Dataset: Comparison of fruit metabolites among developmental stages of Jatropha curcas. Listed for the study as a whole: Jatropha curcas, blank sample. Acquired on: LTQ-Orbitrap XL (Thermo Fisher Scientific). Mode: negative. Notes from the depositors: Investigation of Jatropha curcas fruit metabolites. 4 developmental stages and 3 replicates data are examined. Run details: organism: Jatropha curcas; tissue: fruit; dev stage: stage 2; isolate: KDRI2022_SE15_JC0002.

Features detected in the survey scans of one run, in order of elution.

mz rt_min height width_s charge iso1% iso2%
1197.645 5.25 7.3e5 11 1 81 24
318.926 5.25 6.8e5 9 - - -
438.999 5.25 5.9e5 7 - - -
292.894 5.25 5.4e5 7 - - -
711.354 5.25 4.6e5 11 1 33 -
534.922 5.25 3.7e5 7 - - -
320.923 5.25 1.0e5 9 - - -
428.817 5.28 9.8e5 7 - - -
196.923 5.28 4.8e5 7 - - -
572.878 5.28 3.7e5 7 - - -
450.786 5.28 2.5e5 7 - - -
476.955 5.28 2.5e5 7 - - -
314.876 5.28 2.5e5 7 - - -
277.023 5.28 1.3e5 11 - - -
466.773 5.31 1.0e6 7 - - -
216.909 5.31 5.5e5 9 - - -
474.911 5.31 5.2e5 7 - - -
352.832 5.31 4.5e5 7 - - -
376.944 5.31 2.3e5 11 - - -
332.845 5.31 2.2e5 7 - - -
356.881 5.31 1.5e5 9 - - -
640.651 5.34 8.5e5 7 - - -
164.947 5.34 6.2e5 11 - - -
234.879 5.34 6.0e5 9 - - -
506.726 5.34 5.3e5 7 - - -
300.870 5.34 5.2e5 9 - - -
390.788 5.34 3.9e5 7 - - -
488.755 5.34 3.3e5 7 - - -
642.649 5.34 3.0e5 7 - - -
512.866 5.34 2.3e5 7 - - -
354.885 5.34 2.2e5 11 - - -
370.805 5.34 2.2e5 7 - - -
484.024 5.34 1.9e5 11 - - -
452.767 5.37 9.1e5 7 - - -
580.640 5.37 8.8e5 7 - - -
544.682 5.37 8.7e5 7 - - -
444.717 5.37 7.0e5 7 - - -
270.839 5.37 5.8e5 7 - - -
626.646 5.37 5.4e5 7 - - -
408.760 5.37 4.5e5 7 - - -
492.720 5.37 3.9e5 7 - - -
338.826 5.37 3.0e5 7 - - -
666.599 5.37 2.6e5 5 - - -
597.106 5.37 2.3e5 9 - - -
392.756 5.40 8.5e5 7 - - -
438.761 5.40 8.1e5 7 - - -
528.678 5.40 5.6e5 5 - - -
308.794 5.40 4.4e5 9 - - -
400.805 5.40 4.4e5 7 - - -
356.798 5.40 3.5e5 9 - - -
248.908 5.40 2.6e5 9 - - -
394.754 5.40 1.5e5 7 - - -
476.717 5.43 1.0e6 5 - - -
560.678 5.43 9.5e5 7 - - -
388.798 5.43 7.0e5 7 - - -
640.680 5.43 6.7e5 7 - - -
472.759 5.43 6.4e5 5 - - -
266.880 5.43 5.2e5 7 - - -
478.715 5.43 3.4e5 5 - - -
286.864 5.43 3.4e5 7 - - -
348.844 5.43 3.0e5 7 - - -
370.825 5.43 2.8e5 7 - - -
454.787 5.43 2.7e5 5 - - -
218.877 5.43 1.5e5 7 - - -
722.644 5.46 9.3e5 7 - - -
806.605 5.46 6.4e5 7 - - -
890.566 5.46 5.4e5 5 - - -
556.719 5.46 5.1e5 7 - - -
974.528 5.46 4.0e5 5 - - -
1144.448 5.46 2.2e5 5 - - -
1228.410 5.46 2.0e5 9 - - -
846.610 5.46 1.9e5 10 - - -
1226.408 5.46 1.6e5 5 - - -
1312.369 5.46 1.6e5 5 - - -
978.526 5.46 1.5e5 10 - - -
763.647 5.46 1.3e5 10 - - -
599.985 5.46 1.2e5 12 - - -
810.599 5.46 1.2e5 10 - - -
1146.451 5.46 1.2e5 10 - - -
112.986 5.49 5.2e5 12 - - -
364.869 5.49 4.9e5 10 - - -
280.908 5.49 4.8e5 10 - - -
448.830 5.49 4.3e5 10 - - -
532.791 5.49 3.7e5 9 - - -
464.900 5.49 2.9e5 5 - - -
548.861 5.49 2.9e5 7 - - -
784.675 5.49 2.4e5 9 - - -
432.063 5.49 2.3e5 14 - - -
302.923 5.49 1.6e5 12 - - -
534.789 5.49 1.6e5 7 - - -
1096.512 5.49 1.5e5 7 - - -
870.635 5.49 1.4e5 7 - - -
793.661 5.49 1.4e5 7 - - -
930.570 5.49 1.3e5 10 - - -
304.920 5.49 1.2e5 12 - - -
761.649 5.49 1.2e5 10 - - -
450.828 5.49 1.2e5 9 - - -
618.751 5.49 1.1e5 7 - - -
1221.456 5.49 1.0e5 7 - - -
709.700 5.49 1.0e5 7 - - -
